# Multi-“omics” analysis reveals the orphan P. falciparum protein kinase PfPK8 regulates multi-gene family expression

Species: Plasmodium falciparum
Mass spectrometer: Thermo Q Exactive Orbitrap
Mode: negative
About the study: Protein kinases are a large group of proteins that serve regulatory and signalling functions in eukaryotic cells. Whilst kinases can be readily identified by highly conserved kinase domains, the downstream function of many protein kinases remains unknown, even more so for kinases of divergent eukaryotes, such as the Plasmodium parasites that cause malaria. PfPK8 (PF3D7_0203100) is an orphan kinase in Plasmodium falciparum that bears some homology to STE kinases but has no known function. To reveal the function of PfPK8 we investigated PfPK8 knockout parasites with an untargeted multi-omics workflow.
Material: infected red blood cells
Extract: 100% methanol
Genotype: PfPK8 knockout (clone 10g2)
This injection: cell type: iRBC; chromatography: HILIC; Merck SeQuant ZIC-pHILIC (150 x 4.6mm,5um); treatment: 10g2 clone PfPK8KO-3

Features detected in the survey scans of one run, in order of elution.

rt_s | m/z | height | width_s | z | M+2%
1598 | 538.780 | 6.3e4 | 4 | - | -
1598 | 363.859 | 5.3e4 | 5 | - | -
1599 | 244.906 | 3.2e5 | 8 | - | -
1599 | 432.816 | 1.7e5 | 5 | - | -
1599 | 366.844 | 1.3e5 | 5 | - | -
1599 | 166.054 | 9.1e4 | 29 | - | -
1599 | 472.807 | 7.1e4 | 5 | - | -
1599 | 96.960 | 6.5e4 | 30 | - | -
1599 | 554.754 | 5.8e4 | 4 | - | -
1600 | 326.851 | 2.1e5 | 7 | - | -
1600 | 448.790 | 1.4e5 | 4 | - | -
1600 | 532.769 | 5.3e4 | 5 | - | -
1601 | 260.880 | 2.8e5 | 6 | - | -
1601 | 464.764 | 1.2e5 | 5 | - | -
1601 | 382.818 | 9.8e4 | 6 | - | -
1601 | 548.743 | 5.9e4 | 5 | - | -
1601 | 304.870 | 5.2e4 | 8 | - | -
1602 | 342.825 | 2.1e5 | 6 | - | -
1602 | 200.942 | 1.8e5 | 19 | - | -
1602 | 156.952 | 1.3e5 | 13 | - | -
1602 | 398.792 | 8.9e4 | 7 | - | -
1602 | 564.717 | 6.2e4 | 4 | - | -
1602 | 442.781 | 5.9e4 | 5 | - | -
1602 | 602.675 | 5.1e4 | 5 | - | -
1603 | 480.737 | 1.0e5 | 7 | - | -
1603 | 580.692 | 6.6e4 | 5 | - | -
1604 | 458.755 | 7.2e4 | 42 | - | -
1605 | 112.977 | 2.0e5 | 6 | - | -
1605 | 558.712 | 6.0e4 | 11 | 1 | 46
1608 | 138.942 | 4.6e5 | 28 | - | -
1608 | 496.712 | 1.2e5 | 22 | - | -
1609 | 182.931 | 2.8e5 | 28 | - | -
1609 | 416.764 | 5.5e4 | 22 | - | -
1610 | 116.946 | 1.3e5 | 17 | - | -
1612 | 244.911 | 9.9e4 | 14 | - | -
1612 | 156.939 | 9.8e4 | 55 | - | -
1612 | 282.888 | 6.6e4 | 19 | - | -
1612 | 520.757 | 5.9e4 | 18 | - | -
1613 | 276.854 | 3.0e5 | 29 | - | -
1613 | 117.963 | 2.9e5 | 21 | - | -
1613 | 320.844 | 1.8e5 | 26 | - | -
1613 | 414.765 | 1.1e5 | 27 | - | -
1613 | 172.917 | 9.2e4 | 23 | - | -
1613 | 200.921 | 9.1e4 | 17 | - | -
1613 | 278.852 | 8.7e4 | 22 | - | -
1613 | 505.730 | 8.6e4 | 17 | - | -
1613 | 876.555 | 7.8e4 | 10 | - | -
1613 | 360.797 | 7.8e4 | 24 | - | -
1613 | 587.709 | 6.4e4 | 12 | - | -
1613 | 644.642 | 6.4e4 | 11 | 1 | -
1613 | 156.919 | 5.7e4 | 15 | - | -
1614 | 160.964 | 3.2e5 | 18 | - | -
1614 | 236.886 | 2.2e5 | 10 | - | -
1614 | 160.931 | 1.7e5 | 9 | - | -
1614 | 236.829 | 1.1e5 | 9 | - | -
1614 | 440.771 | 1.0e5 | 15 | - | -
1614 | 154.930 | 1.0e5 | 15 | - | -
1614 | 198.925 | 8.9e4 | 12 | - | -
1614 | 506.729 | 8.6e4 | 11 | - | -
1614 | 836.599 | 7.7e4 | 15 | - | -
1614 | 586.710 | 7.4e4 | 4 | - | -
1614 | 698.687 | 7.0e4 | 10 | - | -
1614 | 238.886 | 6.2e4 | 17 | - | -
1614 | 658.668 | 6.2e4 | 19 | - | -
1614 | 456.752 | 5.8e4 | 7 | - | -
1614 | 322.842 | 5.5e4 | 14 | - | -
1614 | 455.752 | 5.4e4 | 17 | - | -
1615 | 725.621 | 5.3e4 | 8 | - | -
1616 | 432.738 | 3.3e5 | 14 | - | -
1616 | 514.683 | 2.8e5 | 14 | - | -
1616 | 360.862 | 1.9e5 | 15 | - | -
1616 | 420.801 | 1.3e5 | 23 | - | -
1616 | 378.769 | 1.0e5 | 13 | - | -
1616 | 652.596 | 9.2e4 | 21 | - | -
1616 | 852.510 | 6.8e4 | 15 | - | -
1616 | 888.467 | 6.7e4 | 21 | - | -
1616 | 282.867 | 6.0e4 | 13 | - | -
1616 | 706.643 | 5.8e4 | 14 | - | -
1616 | 744.599 | 5.4e4 | 13 | - | -
1616 | 640.684 | 5.2e4 | 9 | - | -
1616 | 172.926 | 4.6e5 | 20 | - | -
1616 | 636.687 | 3.4e5 | 16 | 1 | 70
1616 | 182.910 | 3.3e5 | 13 | - | -
1616 | 574.686 | 3.2e5 | 17 | 1 | 48
1616 | 498.774 | 2.7e5 | 13 | - | -
1616 | 400.816 | 2.7e5 | 15 | - | -
1616 | 358.799 | 2.5e5 | 29 | - | -
1616 | 598.731 | 1.9e5 | 10 | - | -
1616 | 736.644 | 1.7e5 | 17 | 1 | 56
1616 | 256.870 | 1.6e5 | 14 | - | -
1616 | 320.823 | 1.4e5 | 12 | - | -
1616 | 340.814 | 1.3e5 | 13 | - | -
1616 | 134.970 | 1.0e5 | 22 | - | -
1616 | 774.600 | 9.9e4 | 19 | - | -
1616 | 101.024 | 9.7e4 | 115 | - | -
1616 | 750.554 | 9.6e4 | 20 | - | -
1616 | 625.664 | 9.0e4 | 13 | 1 | -
1616 | 500.773 | 9.0e4 | 15 | - | -
1616 | 814.553 | 8.8e4 | 15 | - | -
1616 | 556.707 | 8.7e4 | 17 | - | -
